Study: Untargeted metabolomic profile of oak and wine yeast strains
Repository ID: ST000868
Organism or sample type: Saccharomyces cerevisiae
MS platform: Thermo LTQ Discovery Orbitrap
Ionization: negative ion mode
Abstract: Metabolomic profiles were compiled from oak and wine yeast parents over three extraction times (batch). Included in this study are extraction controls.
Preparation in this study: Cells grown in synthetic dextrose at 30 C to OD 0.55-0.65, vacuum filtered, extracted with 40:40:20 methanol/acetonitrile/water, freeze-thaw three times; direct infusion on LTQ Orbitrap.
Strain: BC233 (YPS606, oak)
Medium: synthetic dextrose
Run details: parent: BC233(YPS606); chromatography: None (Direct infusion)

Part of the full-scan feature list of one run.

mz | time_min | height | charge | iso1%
656.362 | 0.14 | 3.6e5 | - | -
299.260 | 0.14 | 2.8e5 | - | -
326.573 | 0.14 | 1.7e5 | - | -
164.075 | 0.14 | 1.1e5 | - | -
72.924 | 0.14 | 7.0e4 | - | -
311.169 | 0.14 | 5.8e4 | - | -
217.910 | 0.14 | 4.6e4 | - | -
474.779 | 0.14 | 3.3e4 | - | -
292.896 | 0.14 | 3.3e4 | - | -
96.961 | 0.15 | 2.4e7 | - | -
98.956 | 0.15 | 1.2e6 | - | -
281.249 | 0.15 | 1.2e6 | - | -
101.025 | 0.15 | 6.4e5 | - | -
89.025 | 0.15 | 6.1e5 | - | -
352.834 | 0.15 | 6.0e5 | - | -
78.960 | 0.15 | 4.9e5 | - | -
119.036 | 0.15 | 2.2e5 | - | -
143.036 | 0.15 | 1.4e5 | - | -
354.830 | 0.15 | 1.2e5 | - | -
164.045 | 0.15 | 8.8e4 | - | -
325.185 | 0.15 | 6.9e4 | - | -
218.914 | 0.15 | 6.3e4 | - | -
72.914 | 0.15 | 5.8e4 | - | -
72.905 | 0.15 | 5.6e4 | - | -
679.373 | 0.15 | 5.3e4 | - | -
130.088 | 0.15 | 4.7e4 | - | -
83.014 | 0.15 | 4.5e4 | - | -
114.029 | 0.15 | 3.8e4 | - | -
148.992 | 0.15 | 3.8e4 | - | -
315.255 | 0.15 | 3.4e4 | - | -
121.030 | 0.15 | 3.3e4 | - | -
79.958 | 0.16 | 4.5e6 | - | -
227.202 | 0.16 | 3.1e6 | 1 | 14
255.234 | 0.16 | 1.8e6 | 1 | 15
253.218 | 0.16 | 8.9e5 | - | -
71.014 | 0.16 | 4.5e5 | - | -
199.171 | 0.16 | 2.9e5 | 1 | 12
656.108 | 0.16 | 2.7e5 | - | -
330.852 | 0.16 | 1.9e5 | - | -
98.965 | 0.16 | 1.9e5 | - | -
655.806 | 0.16 | 1.0e5 | - | -
655.665 | 0.16 | 9.4e4 | - | -
164.032 | 0.16 | 9.3e4 | - | -
143.047 | 0.16 | 5.6e4 | - | -
149.046 | 0.16 | 3.5e4 | - | -
388.157 | 0.16 | 3.1e4 | - | -
241.218 | 0.16 | 3.0e4 | - | -
88.041 | 0.16 | 2.6e4 | - | -
81.637 | 0.16 | 2.4e4 | - | -
656.033 | 0.17 | 3.4e5 | - | -
59.014 | 0.17 | 2.5e5 | - | -
102.057 | 0.17 | 1.2e5 | - | -
370.805 | 0.17 | 1.1e5 | - | -
164.016 | 0.17 | 1.0e5 | - | -
164.040 | 0.17 | 9.9e4 | - | -
163.989 | 0.17 | 9.6e4 | - | -
272.232 | 0.17 | 7.9e4 | - | -
466.775 | 0.17 | 7.1e4 | - | -
164.020 | 0.17 | 7.1e4 | - | -
195.775 | 0.17 | 5.1e4 | - | -
164.008 | 0.17 | 4.7e4 | - | -
287.224 | 0.17 | 4.5e4 | - | -
163.943 | 0.17 | 4.0e4 | - | -
118.052 | 0.17 | 3.6e4 | - | -
656.169 | 0.18 | 6.2e5 | - | -
656.009 | 0.18 | 2.9e5 | - | -
488.757 | 0.18 | 2.0e5 | - | -
164.029 | 0.18 | 1.3e5 | - | -
164.054 | 0.18 | 8.3e4 | - | -
72.894 | 0.18 | 8.1e4 | - | -
72.910 | 0.18 | 7.8e4 | - | -
72.904 | 0.18 | 7.3e4 | - | -
164.003 | 0.18 | 6.2e4 | - | -
196.933 | 0.18 | 5.6e4 | - | -
119.206 | 0.18 | 4.5e4 | - | -
504.965 | 0.18 | 2.6e4 | - | -
194.928 | 0.18 | 4.1e6 | - | -
368.808 | 0.18 | 5.1e5 | - | -
656.333 | 0.18 | 3.8e5 | - | -
196.924 | 0.18 | 3.5e5 | - | -
655.919 | 0.18 | 2.2e5 | - | -
504.731 | 0.18 | 1.2e5 | - | -
95.015 | 0.18 | 8.8e4 | - | -
223.029 | 0.18 | 6.9e4 | - | -
269.213 | 0.18 | 6.8e4 | - | -
72.929 | 0.18 | 5.3e4 | - | -
243.197 | 0.18 | 4.5e4 | - | -
96.944 | 0.18 | 3.6e4 | - | -
656.124 | 0.19 | 2.6e5 | 2 | 51
265.149 | 0.19 | 1.1e5 | - | -
164.093 | 0.19 | 7.9e4 | - | -
72.899 | 0.19 | 7.2e4 | - | -
91.041 | 0.19 | 6.3e4 | - | -
297.048 | 0.19 | 4.0e4 | - | -
506.730 | 0.19 | 3.6e4 | - | -
383.116 | 0.19 | 3.4e4 | - | -
96.947 | 0.19 | 2.7e4 | - | -
655.895 | 0.20 | 2.6e5 | - | -
234.879 | 0.20 | 2.1e5 | - | -
234.883 | 0.20 | 1.5e5 | - | -
